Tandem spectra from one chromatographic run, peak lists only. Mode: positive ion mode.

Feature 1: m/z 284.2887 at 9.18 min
mz,rel_int
102.0879,139
117.9680,33
118.9633,30
130.1196,38
133.0944,33
186.1798,33
200.1927,34
202.8649,38
213.1833,32
214.2090,31
215.8909,46
231.1883,39
256.8874,35
284.2889,1000

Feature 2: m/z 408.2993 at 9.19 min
mz,rel_int
150.0850,192
151.0895,179
164.1028,308
165.1082,184
166.0565,217
178.1146,311
184.0694,1000
192.1342,317
221.1723,260
248.1561,199
250.1732,989
251.1759,177
264.2622,604
266.1635,275

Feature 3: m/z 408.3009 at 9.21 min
mz,rel_int
124.9964,255
150.0890,102
178.1133,320
184.0699,1000
206.1468,229
210.9895,108
248.1596,108
250.1719,413
251.1781,116
264.2635,297
265.2723,114
266.1688,103
267.1675,99
319.1909,94

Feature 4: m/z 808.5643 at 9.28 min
mz,rel_int
146.9783,172
184.0697,1000
185.0718,57
603.5206,37
604.5244,20
625.5027,109
626.5059,41
629.4583,23
749.4930,81
750.4956,38
753.4492,24
806.5385,34
808.5647,141

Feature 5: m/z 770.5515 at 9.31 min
mz,rel_int
123.1154,61
138.0515,123
184.0689,1000
204.0829,160
264.2645,121
267.2629,77
341.2998,120
536.4833,61
556.5239,66
627.5153,135
628.5194,110
629.5345,529
630.5399,230
631.5460,80

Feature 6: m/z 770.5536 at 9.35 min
mz,rel_int
138.0512,43
146.9776,90
184.0696,1000
204.0798,68
264.2597,48
341.2972,73
538.5033,55
627.5188,134
628.5228,53
629.5351,333
630.5395,131
631.5391,81
711.5062,54
770.5486,40

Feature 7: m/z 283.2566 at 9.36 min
mz,rel_int
93.0673,277
95.0816,471
97.0652,307
97.0982,371
107.0829,681
109.0977,542
111.0774,428
121.0985,900
135.1131,1000
139.1070,310
149.1285,591
163.1433,423
177.1576,297
265.2501,238

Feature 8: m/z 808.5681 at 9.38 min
mz,rel_int
146.9791,1000
184.0698,614
465.2270,42
603.5225,210
604.5261,92
625.5045,517
626.5079,222
627.4470,64
627.5102,40
749.4946,398
750.4969,171
751.4367,61
751.5002,51
808.5665,575

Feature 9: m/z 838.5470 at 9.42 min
mz,rel_int
146.9798,85
184.0711,1000
185.0741,74
653.4645,33
653.5471,34
655.4827,574
656.4858,221
657.4910,70
777.4586,39
779.4726,351
780.4762,152
781.4785,60
836.5965,54
838.5465,259

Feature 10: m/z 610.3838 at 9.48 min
mz,rel_int
155.0029,234
164.1015,47
173.0156,114
184.0671,163
186.0105,50
264.2532,46
351.3494,49
401.2241,54
425.3821,1000
426.3857,274
427.3888,93
438.3765,183
468.3734,45
505.3452,79

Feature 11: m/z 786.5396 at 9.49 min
mz,rel_int
124.9894,36
184.0605,1000
185.0614,112
786.5367,113

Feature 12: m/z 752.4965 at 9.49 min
mz,rel_int
105.0609,158
107.0773,107
146.9674,160
184.0582,973
185.0615,148
186.0616,118
203.1630,122
307.2727,187
330.2532,100
361.2448,1000
362.2487,336
392.2576,372
577.4731,112
613.4980,143

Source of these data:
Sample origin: Homo sapiens
Mass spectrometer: maXis
Preparation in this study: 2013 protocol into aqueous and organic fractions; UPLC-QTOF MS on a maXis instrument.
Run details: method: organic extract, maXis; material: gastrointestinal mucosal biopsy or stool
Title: Human dataset
Keywords: Human, Gastrointestinal tract
Repository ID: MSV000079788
